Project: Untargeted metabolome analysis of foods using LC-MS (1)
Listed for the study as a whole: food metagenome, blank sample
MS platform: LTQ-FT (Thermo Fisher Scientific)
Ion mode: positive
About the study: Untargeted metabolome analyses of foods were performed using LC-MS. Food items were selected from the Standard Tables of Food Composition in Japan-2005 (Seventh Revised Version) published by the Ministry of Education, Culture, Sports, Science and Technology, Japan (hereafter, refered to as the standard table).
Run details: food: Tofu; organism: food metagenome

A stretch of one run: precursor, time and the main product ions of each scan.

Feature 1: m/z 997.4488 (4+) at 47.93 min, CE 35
[939.7141 11]
[944.0549 18]
[944.8850 9]
[946.5701 17]
[950.8455 26]
[951.5485 68]
[960.7119 10]
[965.2612 21]
[968.5189 6]
[969.4633 7]
[973.3074 18]
[978.9045 9]
[980.2097 14]
[986.4734 24]
[1139.2446 14]
[1140.0194 6]
[1186.5704 8]
[1191.6847 10]
[1192.4448 10]
[1200.8787 18]
[1201.6826 100]
[1286.7845 9]
[1288.3357 8]
[1291.9421 11]
[1296.8762 10]
[1297.6124 29]
[1306.3171 11]
[1980.2821 38]

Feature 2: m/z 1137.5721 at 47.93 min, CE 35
[439.4106 6]
[519.0554 15]
[524.4283 7]
[633.5663 9]
[907.3002 11]
[971.2706 11]
[972.3555 22]
[998.5557 100]
[1015.2360 7]
[1030.3317 18]
[1071.5178 4]
[1096.5481 31]
[1098.3888 6]
[1099.0203 20]
[1109.3909 7]

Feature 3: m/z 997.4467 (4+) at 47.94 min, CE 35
[944.3127 27]
[946.3823 15]
[947.0972 15]
[950.8745 24]
[951.6970 80]
[955.4729 14]
[961.1053 13]
[964.7612 14]
[965.5305 24]
[966.3535 14]
[969.6456 17]
[973.1946 16]
[979.8381 18]
[986.4840 24]
[1139.7115 17]
[1191.8702 23]
[1192.8594 20]
[1195.7336 16]
[1201.2734 100]
[1202.0768 39]
[1287.2877 19]
[1297.0735 38]
[1297.8837 15]
[1938.3752 16]
[1944.7262 79]
[1946.0756 23]
[1972.8713 12]
[1994.1859 32]

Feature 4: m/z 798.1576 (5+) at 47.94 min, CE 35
[772.6222 5]
[783.5069 4]
[955.6961 7]
[960.8913 7]
[961.8930 6]
[964.7522 6]
[965.3992 79]
[969.2868 5]
[973.2686 100]
[980.2129 22]
[1953.7737 8]
[1987.8458 8]

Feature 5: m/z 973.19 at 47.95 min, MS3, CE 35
[387.4124 5]
[869.8083 9]
[906.7140 7]
[909.3698 5]
[910.6086 6]
[914.7734 18]
[915.5239 10]
[917.5801 12]
[918.5813 20]
[919.5753 23]
[921.6887 42]
[922.2894 8]
[925.4934 11]
[926.6241 100]
[927.6023 8]
[931.4051 8]
[933.5889 15]
[936.0551 18]
[940.4500 45]
[941.4144 8]
[943.5672 12]
[944.9500 30]
[947.3268 8]
[949.5694 6]
[957.9312 10]
[959.9575 8]
[961.4296 33]
[962.3345 12]

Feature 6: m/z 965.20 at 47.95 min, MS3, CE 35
[885.6632 9]
[893.5898 9]
[898.1393 10]
[900.0197 8]
[902.0244 9]
[906.5119 12]
[907.5501 13]
[911.6985 14]
[914.4233 8]
[918.5061 100]
[925.5118 8]
[927.7859 25]
[929.3885 7]
[931.9042 18]
[932.6076 13]
[933.5756 9]
[936.1135 24]
[937.1006 10]
[939.0892 8]
[942.3963 13]
[943.3375 20]
[946.4119 7]
[947.4148 15]
[948.6187 12]
[949.8569 9]
[951.3001 10]
[953.4562 28]
[954.2134 70]

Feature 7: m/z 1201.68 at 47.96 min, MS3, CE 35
[953.5660 14]
[1055.4989 25]
[1091.9863 12]
[1093.3164 47]
[1107.5034 18]
[1118.5383 21]
[1123.2600 12]
[1124.3623 39]
[1128.3669 12]
[1130.1570 92]
[1134.2971 34]
[1135.8730 12]
[1139.1387 100]
[1139.8240 58]
[1143.6118 15]
[1149.0631 29]
[1154.5718 13]
[1163.3517 13]
[1166.4946 12]
[1177.0454 12]
[1178.0417 18]
[1178.8254 12]
[1180.9512 46]
[1181.8567 21]
[1183.7672 17]
[1186.5474 73]
[1187.2651 59]
[1192.3832 25]

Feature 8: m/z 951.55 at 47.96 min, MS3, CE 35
[822.9903 22]
[849.6710 18]
[884.0726 18]
[886.3614 38]
[888.8423 20]
[892.7437 18]
[893.3539 12]
[897.7211 28]
[900.0658 94]
[902.6125 25]
[903.6206 34]
[904.6854 82]
[905.9406 8]
[907.2671 38]
[909.5364 21]
[911.3732 15]
[913.2906 22]
[917.9125 13]
[918.9459 73]
[919.9734 14]
[922.3608 18]
[923.3818 14]
[924.8224 18]
[925.4910 15]
[931.4726 8]
[933.0002 19]
[935.4265 44]
[940.1364 100]

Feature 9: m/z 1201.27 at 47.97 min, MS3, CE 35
[985.1428 8]
[1015.0411 7]
[1084.3870 11]
[1090.6204 10]
[1095.8823 11]
[1112.7603 9]
[1117.7417 18]
[1118.5496 12]
[1119.7266 14]
[1124.5732 37]
[1129.6689 33]
[1139.3403 68]
[1143.2261 7]
[1144.2838 11]
[1146.7467 24]
[1148.5479 12]
[1149.5901 12]
[1151.9669 13]
[1156.7074 7]
[1157.9679 7]
[1168.8679 8]
[1174.9927 10]
[1179.6504 31]
[1180.3906 14]
[1182.7766 14]
[1186.1367 100]
[1187.0693 36]
[1191.5886 22]

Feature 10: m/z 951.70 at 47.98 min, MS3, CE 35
[387.3130 17]
[507.4333 9]
[618.6511 6]
[854.8158 20]
[860.9520 13]
[871.4594 11]
[872.3242 10]
[881.0795 7]
[889.8030 20]
[893.4561 65]
[899.3328 26]
[899.9588 20]
[909.3961 38]
[910.1852 24]
[911.6252 19]
[915.9760 22]
[918.4698 31]
[921.1841 18]
[921.9953 39]
[922.8899 66]
[924.6517 28]
[926.5474 60]
[927.3004 6]
[932.3024 17]
[933.5443 27]
[935.9866 31]
[940.1065 100]
[940.8505 23]

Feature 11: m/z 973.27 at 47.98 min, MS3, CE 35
[894.8708 6]
[905.6634 7]
[907.3740 11]
[914.7062 40]
[915.5225 7]
[917.2604 11]
[919.2800 7]
[920.0578 7]
[921.7668 61]
[922.5773 9]
[926.4924 100]
[927.2374 23]
[932.9035 6]
[933.7603 9]
[935.8037 18]
[936.6014 10]
[938.1682 12]
[940.2505 20]
[940.9651 21]
[943.2574 7]
[944.8337 34]
[949.2621 7]
[951.0544 20]
[953.7462 12]
[957.1711 12]
[957.9719 13]
[961.7512 39]
[962.5532 14]

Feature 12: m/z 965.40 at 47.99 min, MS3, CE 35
[815.6384 8]
[870.7234 12]
[879.9213 7]
[884.6407 10]
[893.3870 10]
[895.8674 8]
[903.1217 9]
[906.7141 15]
[911.1061 16]
[911.9568 12]
[913.7783 9]
[918.4091 34]
[919.0899 38]
[925.8482 18]
[927.7136 17]
[931.9396 12]
[932.6895 11]
[934.9180 11]
[935.7762 22]
[936.6948 15]
[939.4585 14]
[940.3157 36]
[941.0353 22]
[944.3242 7]
[946.7112 24]
[947.5886 21]
[949.7482 36]
[953.9620 100]

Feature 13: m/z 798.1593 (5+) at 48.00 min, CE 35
[772.3765 5]
[778.8845 5]
[955.4604 10]
[958.0516 6]
[960.7666 5]
[961.8013 5]
[965.2150 90]
[969.7017 9]
[973.1953 100]
[980.1321 27]
[1966.2659 7]

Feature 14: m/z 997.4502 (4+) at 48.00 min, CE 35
[944.4255 10]
[946.9089 29]
[951.3044 65]
[952.0566 22]
[965.3474 19]
[966.3679 8]
[969.3324 12]
[970.2234 9]
[973.2231 18]
[979.4198 9]
[980.3928 8]
[986.3522 12]
[1139.7441 11]
[1192.4092 13]
[1195.5992 11]
[1201.6820 100]
[1273.3589 11]
[1286.1215 9]
[1286.9955 10]
[1297.0123 24]
[1297.7389 18]
[1903.6132 12]
[1942.9915 19]
[1964.7787 8]
[1983.7151 64]
[1988.1942 34]
[1989.4020 11]
[1998.8119 14]

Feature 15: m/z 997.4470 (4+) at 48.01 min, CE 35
[939.6233 13]
[944.0242 17]
[946.6379 29]
[947.4556 15]
[951.3500 99]
[952.2181 20]
[955.3269 13]
[961.0122 13]
[965.3615 34]
[973.1780 29]
[982.3174 14]
[986.6840 25]
[1139.3676 23]
[1186.5244 16]
[1192.3679 21]
[1195.3695 14]
[1201.3232 100]
[1202.1355 65]
[1273.2318 14]
[1286.7349 16]
[1287.7700 13]
[1297.2148 38]
[1306.4529 15]
[1902.8319 13]
[1970.0656 49]
[1977.1920 17]
[1995.2527 45]
[1996.9822 28]

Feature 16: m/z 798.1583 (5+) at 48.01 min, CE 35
[772.5225 6]
[778.5812 5]
[953.8394 5]
[955.5663 12]
[960.9519 9]
[964.7571 16]
[965.4573 84]
[969.4526 10]
[973.3007 100]
[980.1187 28]
[980.9155 7]
[1874.3907 4]
[1977.5978 8]
[1983.2811 4]
[1998.0463 8]

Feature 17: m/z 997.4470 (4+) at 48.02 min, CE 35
[939.6638 22]
[943.7843 12]
[944.3977 16]
[946.4634 26]
[947.1409 15]
[951.3647 83]
[965.3459 22]
[966.3661 9]
[969.1914 11]
[969.9038 9]
[973.2908 27]
[980.0530 9]
[986.4683 25]
[1139.3240 23]
[1186.7166 15]
[1192.2229 22]
[1195.5334 16]
[1200.8572 19]
[1201.5981 100]
[1286.4158 15]
[1291.1949 9]
[1297.0951 46]
[1297.7808 9]
[1306.4868 12]
[1898.9500 13]
[1927.6887 41]
[1957.6970 11]
[1967.9049 10]

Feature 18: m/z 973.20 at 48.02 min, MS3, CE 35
[652.9203 10]
[868.2075 9]
[887.1357 6]
[898.1672 7]
[907.8903 6]
[908.8846 6]
[910.7020 9]
[912.3636 5]
[914.4758 8]
[915.4704 18]
[919.1155 28]
[919.9368 27]
[921.9792 68]
[923.2010 17]
[926.5070 100]
[927.1467 26]
[933.6919 32]
[935.7094 22]
[936.4253 6]
[937.6816 15]
[940.3553 75]
[943.5295 9]
[944.8442 32]
[946.9890 8]
[955.1301 7]
[959.4670 17]
[961.7084 61]
[962.4456 6]

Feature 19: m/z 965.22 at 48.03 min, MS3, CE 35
[890.3819 10]
[896.4688 10]
[906.8972 11]
[907.7720 14]
[908.5880 13]
[914.4051 30]
[917.4703 16]
[918.5417 100]
[923.5654 16]
[924.2653 10]
[925.1465 11]
[928.2193 19]
[929.1486 17]
[930.5068 15]
[932.1321 23]
[933.2467 17]
[936.0381 15]
[937.2067 40]
[939.8625 31]
[940.5095 62]
[941.5053 17]
[943.2150 13]
[947.2451 63]
[947.9540 21]
[949.8082 11]
[950.8469 19]
[953.5366 64]
[954.2421 43]

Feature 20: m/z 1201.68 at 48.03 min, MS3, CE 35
[969.9304 12]
[1062.1360 14]
[1081.4587 10]
[1106.2830 21]
[1118.5659 15]
[1121.2479 10]
[1124.2535 18]
[1124.9688 19]
[1129.9205 62]
[1130.5551 36]
[1138.8425 60]
[1139.4512 55]
[1140.0680 31]
[1146.4645 36]
[1150.0443 15]
[1152.0085 11]
[1155.5535 38]
[1157.8691 18]
[1163.4182 21]
[1172.1553 36]
[1174.5969 13]
[1177.2788 22]
[1180.2672 13]
[1181.4291 16]
[1182.9790 10]
[1185.5765 20]
[1186.2694 66]
[1187.1233 100]

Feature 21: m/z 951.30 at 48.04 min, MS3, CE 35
[336.1542 4]
[387.2890 13]
[388.3309 6]
[821.5220 18]
[832.2171 13]
[855.9567 19]
[886.0837 6]
[887.4932 4]
[889.6006 14]
[890.2673 32]
[892.4645 6]
[896.2312 14]
[899.9901 22]
[904.4082 18]
[907.6815 100]
[909.4467 12]
[911.3842 43]
[918.5793 27]
[923.4429 31]
[927.0591 15]
[928.7582 15]
[932.5877 33]
[933.7778 14]
[936.0337 24]
[936.6431 10]
[939.9456 49]
[940.6421 60]

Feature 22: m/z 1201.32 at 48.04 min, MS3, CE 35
[1017.6987 7]
[1034.3916 6]
[1050.6028 6]
[1095.1090 8]
[1099.8840 6]
[1113.8406 13]
[1115.2786 8]
[1116.7629 18]
[1129.6228 19]
[1130.4341 11]
[1133.5220 27]
[1139.2041 100]
[1139.9373 24]
[1141.4198 9]
[1142.6299 7]
[1146.6926 16]
[1155.1285 10]
[1156.1385 10]
[1156.8320 13]
[1168.2871 7]
[1175.0269 15]
[1177.7958 12]
[1180.5093 8]
[1181.4558 9]
[1182.8481 17]
[1184.2935 10]
[1186.1604 53]
[1186.9631 25]

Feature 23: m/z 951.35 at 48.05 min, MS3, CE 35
[292.1389 8]
[868.3336 24]
[869.6555 55]
[879.0432 34]
[886.1485 31]
[897.4905 73]
[898.7758 37]
[900.2911 99]
[903.2234 8]
[904.7238 60]
[909.1911 34]
[911.6097 16]
[913.6619 50]
[914.5350 55]
[918.4486 55]
[919.1352 31]
[920.0086 39]
[923.3765 100]
[927.1271 41]
[929.2179 5]
[931.3342 22]
[932.5769 26]
[935.2649 27]
[940.1050 89]
[940.7537 66]

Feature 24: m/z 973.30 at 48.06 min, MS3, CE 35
[870.9483 6]
[871.9559 5]
[893.9575 10]
[905.7295 5]
[908.2174 5]
[908.9965 9]
[910.7269 5]
[913.1371 7]
[915.1533 25]
[919.2493 17]
[919.8716 5]
[921.3554 12]
[921.9804 5]
[922.9366 19]
[923.9722 6]
[926.3437 100]
[926.9742 43]
[929.2583 5]
[935.9056 17]
[936.8914 9]
[940.4527 30]
[948.4999 21]
[951.5019 12]
[955.7109 18]
[957.6301 10]
[958.5205 13]
[961.6960 44]
[962.5660 6]

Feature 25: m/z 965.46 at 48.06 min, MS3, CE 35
[872.2795 12]
[895.9695 19]
[900.6993 12]
[904.2450 10]
[907.6796 28]
[911.4617 15]
[912.1376 13]
[913.6072 11]
[914.7349 10]
[918.6567 100]
[919.4334 10]
[922.7964 19]
[925.9553 18]
[927.7919 23]
[932.5414 38]
[933.4323 39]
[934.8439 10]
[936.1967 48]
[937.1242 15]
[940.5234 75]
[942.9213 28]
[943.8196 13]
[944.8403 20]
[947.3470 33]
[949.7840 28]
[951.7671 24]
[953.5881 53]
[954.4062 61]

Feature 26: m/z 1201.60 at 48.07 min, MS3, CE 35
[1063.2482 13]
[1081.0986 10]
[1092.1370 10]
[1097.9039 11]
[1099.3813 17]
[1106.1185 13]
[1124.6194 9]
[1125.5237 10]
[1129.3193 50]
[1129.9578 62]
[1130.5852 26]
[1133.4374 15]
[1139.1757 100]
[1140.0000 28]
[1145.9323 8]
[1146.5410 13]
[1150.1050 17]
[1151.2793 9]
[1153.7670 14]
[1163.6569 24]
[1164.9172 13]
[1165.7004 10]
[1171.4387 12]
[1174.6829 10]
[1181.1305 16]
[1186.1899 49]
[1186.8698 39]
[1191.8643 30]

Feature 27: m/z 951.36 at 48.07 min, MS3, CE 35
[524.3277 5]
[890.4998 19]
[893.3047 8]
[900.0186 100]
[901.5825 5]
[903.6837 5]
[904.3995 24]
[907.6400 25]
[909.4196 9]
[918.6641 22]
[919.5063 5]
[921.4048 15]
[922.8471 13]
[925.8952 9]
[927.0384 18]
[935.0180 6]
[940.0914 20]

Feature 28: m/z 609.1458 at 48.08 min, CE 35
[177.1093 5]
[297.1251 100]
[315.2673 4]
[327.2670 12]
[337.9316 6]
[339.0984 16]
[350.1458 7]
[361.3440 9]
[363.3334 13]
[366.0661 4]
[368.2042 5]
[369.1852 24]
[380.7893 40]
[393.2509 4]
[394.0325 9]
[397.3271 13]
[415.1944 8]
[420.9210 5]
[423.1922 40]
[440.4275 39]
[441.1473 82]
[536.5038 9]
[540.4142 4]
[548.9564 7]
[590.3641 80]
[591.1412 62]
[605.9001 18]

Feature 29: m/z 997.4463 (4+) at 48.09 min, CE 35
[939.9420 13]
[944.0476 14]
[944.8425 29]
[947.0994 39]
[951.3641 100]
[952.0023 37]
[954.3452 12]
[960.8821 14]
[964.9907 17]
[965.8495 20]
[969.5105 13]
[973.2771 34]
[980.2224 16]
[982.3218 13]
[986.5201 37]
[1139.4045 12]
[1186.7028 14]
[1192.6680 17]
[1201.1586 77]
[1201.9327 78]
[1292.3815 12]
[1296.8739 29]
[1297.6086 39]
[1306.6732 18]
[1947.9630 19]
[1971.7382 21]
[1979.4340 22]
[1985.9236 20]

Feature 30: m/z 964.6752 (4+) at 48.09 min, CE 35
[928.1354 7]
[932.4565 7]
[935.0593 8]
[936.0870 17]
[939.7650 15]
[940.6740 11]
[941.5495 9]
[942.2526 13]
[946.3238 17]
[947.2839 11]
[953.7988 24]
[1180.8542 10]
[1185.7042 11]
[1186.4662 18]
[1189.5023 9]
[1195.3325 100]
[1196.1423 38]
[1215.8395 7]
[1229.5818 12]
[1230.4724 8]
[1247.3281 10]
[1253.1814 21]
[1253.9951 23]
[1262.7195 9]
[1881.3617 15]
[1927.8329 7]
[1991.4352 26]
[1997.0969 16]
